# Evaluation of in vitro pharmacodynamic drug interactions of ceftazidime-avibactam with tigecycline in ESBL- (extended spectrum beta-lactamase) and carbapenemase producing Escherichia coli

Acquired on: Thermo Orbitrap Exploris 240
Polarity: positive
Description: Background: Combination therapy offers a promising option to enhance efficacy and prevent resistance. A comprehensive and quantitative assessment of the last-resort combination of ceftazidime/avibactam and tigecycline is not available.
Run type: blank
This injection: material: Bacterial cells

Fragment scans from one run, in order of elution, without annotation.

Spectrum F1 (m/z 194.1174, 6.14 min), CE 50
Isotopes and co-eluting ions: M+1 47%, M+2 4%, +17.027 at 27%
* {43.9180, 27}
* {58.0649, 34}
* {129.1154, 26}
* {135.0443, 100}
* {174.0826, 27}
* {194.1170, 33}

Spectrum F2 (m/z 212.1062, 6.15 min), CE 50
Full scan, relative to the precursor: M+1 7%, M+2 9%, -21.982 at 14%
* {49.3266, 60}
* {58.0652, 100}
* {72.7679, 53}
* {78.8530, 58}
* {157.1627, 55}
* {190.9794, 54}

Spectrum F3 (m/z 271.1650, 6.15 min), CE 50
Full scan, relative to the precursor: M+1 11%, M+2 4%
* {52.2321, 11}
* {57.6176, 13}
* {62.4530, 12}
* {92.5998, 12}
* {130.5771, 12}
* {215.4800, 14}
* {228.4099, 100}
* {249.8640, 13}

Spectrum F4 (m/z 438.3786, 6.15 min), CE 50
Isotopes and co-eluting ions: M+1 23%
* {59.0367, 14}
* {60.3452, 14}
* {68.6105, 14}
* {107.5444, 16}
* {119.3862, 13}
* {228.4012, 89}
* {228.4332, 100}

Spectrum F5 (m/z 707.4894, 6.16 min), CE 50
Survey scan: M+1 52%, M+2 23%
* {85.2099, 23}
* {97.8098, 22}
* {120.5084, 23}
* {128.1314, 21}
* {165.5060, 25}
* {228.4105, 100}

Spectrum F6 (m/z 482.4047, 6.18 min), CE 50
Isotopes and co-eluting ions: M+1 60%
* {52.8787, 66}
* {57.5684, 74}
* {62.8945, 70}
* {228.4286, 100}
* {365.7666, 80}

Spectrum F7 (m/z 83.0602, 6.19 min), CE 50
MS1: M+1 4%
* {71.4739, 15}
* {83.0605, 100}

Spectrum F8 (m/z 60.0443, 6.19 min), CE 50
* {43.0290, 100}

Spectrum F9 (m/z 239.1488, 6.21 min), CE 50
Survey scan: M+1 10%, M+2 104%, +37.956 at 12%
* {53.7005, 22}
* {59.6450, 24}
* {62.2131, 28}
* {130.9825, 24}
* {148.2499, 23}
* {160.3320, 23}
* {228.3987, 58}
* {228.4291, 100}

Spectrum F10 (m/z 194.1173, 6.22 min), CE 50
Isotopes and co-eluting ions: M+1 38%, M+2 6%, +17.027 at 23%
* {47.1539, 34}
* {57.3185, 29}
* {64.2288, 29}
* {92.5561, 30}
* {130.0822, 29}
* {135.0444, 100}
* {162.7025, 28}

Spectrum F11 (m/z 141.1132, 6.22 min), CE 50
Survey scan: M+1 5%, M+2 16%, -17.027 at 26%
* {46.9868, 92}
* {57.9630, 100}
* {63.0024, 90}
* {92.9957, 84}
* {108.1241, 88}
* {114.0375, 92}

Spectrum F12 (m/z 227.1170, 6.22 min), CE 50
* {52.9041, 89}
* {76.0997, 100}
* {159.9836, 97}
* {171.9174, 91}
* {183.9897, 90}

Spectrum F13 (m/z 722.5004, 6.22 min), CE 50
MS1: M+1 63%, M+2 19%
* {77.1785, 7}
* {78.0619, 7}
* {116.5243, 7}
* {123.2484, 6}
* {140.2500, 7}
* {213.3840, 6}
* {228.4174, 100}
* {327.9268, 6}
* {477.2904, 6}

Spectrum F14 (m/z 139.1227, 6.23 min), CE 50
* {41.6109, 40}
* {47.9728, 33}
* {59.4668, 31}
* {67.2970, 32}
* {68.6975, 33}
* {85.6263, 35}
* {99.7160, 33}
* {107.4911, 31}
* {139.1235, 100}

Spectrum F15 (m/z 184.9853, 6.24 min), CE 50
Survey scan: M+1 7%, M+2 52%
* {42.4194, 100}
* {45.6677, 93}
* {60.3108, 96}
* {85.6935, 85}

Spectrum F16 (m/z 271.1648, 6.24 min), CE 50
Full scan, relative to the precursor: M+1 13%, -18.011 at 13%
* {56.5645, 30}
* {70.0651, 46}
* {146.6871, 33}
* {192.1066, 33}
* {228.4056, 100}

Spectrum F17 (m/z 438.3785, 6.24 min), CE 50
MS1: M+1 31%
* {54.2413, 27}
* {228.4249, 100}

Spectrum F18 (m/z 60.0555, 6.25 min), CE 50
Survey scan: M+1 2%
* {43.0290, 23}
* {60.0555, 100}

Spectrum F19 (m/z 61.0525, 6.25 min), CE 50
* {44.0324, 17}
* {50.2151, 15}
* {61.0526, 100}

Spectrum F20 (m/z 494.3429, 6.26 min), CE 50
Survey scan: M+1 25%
* {106.3406, 35}
* {182.2088, 41}
* {228.4255, 100}

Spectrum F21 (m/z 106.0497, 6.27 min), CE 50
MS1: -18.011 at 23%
* {60.0444, 100}
* {63.3573, 64}

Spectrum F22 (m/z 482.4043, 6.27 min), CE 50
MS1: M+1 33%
* {55.6071, 5}
* {61.6030, 6}
* {136.8233, 6}
* {228.4173, 100}

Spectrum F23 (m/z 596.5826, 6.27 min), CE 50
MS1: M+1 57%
* {63.3459, 21}
* {105.7737, 26}
* {108.8190, 23}
* {120.8586, 19}
* {132.0386, 25}
* {175.7630, 20}
* {186.5615, 23}
* {228.4172, 100}
* {259.7464, 21}

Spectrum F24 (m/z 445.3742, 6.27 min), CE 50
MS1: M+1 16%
* {70.9167, 79}
* {116.8743, 79}
* {154.9629, 90}
* {295.8810, 100}

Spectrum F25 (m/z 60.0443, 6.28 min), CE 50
* {43.0290, 100}

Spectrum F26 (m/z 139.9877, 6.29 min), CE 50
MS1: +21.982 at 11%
* {54.4378, 77}
* {66.4067, 81}
* {90.9557, 80}
* {116.9718, 100}

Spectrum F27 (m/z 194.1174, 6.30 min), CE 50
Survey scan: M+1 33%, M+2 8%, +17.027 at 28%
* {46.8921, 49}
* {50.7769, 49}
* {52.0914, 47}
* {76.6347, 50}
* {87.7798, 54}
* {96.0729, 53}
* {135.0439, 100}

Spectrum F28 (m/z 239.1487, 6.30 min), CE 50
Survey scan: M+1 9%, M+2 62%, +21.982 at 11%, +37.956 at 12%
* {63.7589, 23}
* {100.9517, 22}
* {129.9082, 25}
* {151.3218, 24}
* {153.1301, 24}
* {228.4047, 100}
* {228.4350, 48}

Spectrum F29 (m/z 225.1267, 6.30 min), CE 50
* {59.2916, 87}
* {62.8113, 93}
* {94.2463, 91}
* {99.0120, 100}
* {100.6333, 92}
* {190.3832, 95}

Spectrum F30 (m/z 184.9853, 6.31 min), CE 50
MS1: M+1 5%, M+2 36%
* {51.3302, 87}
* {54.7548, 90}
* {132.3059, 100}
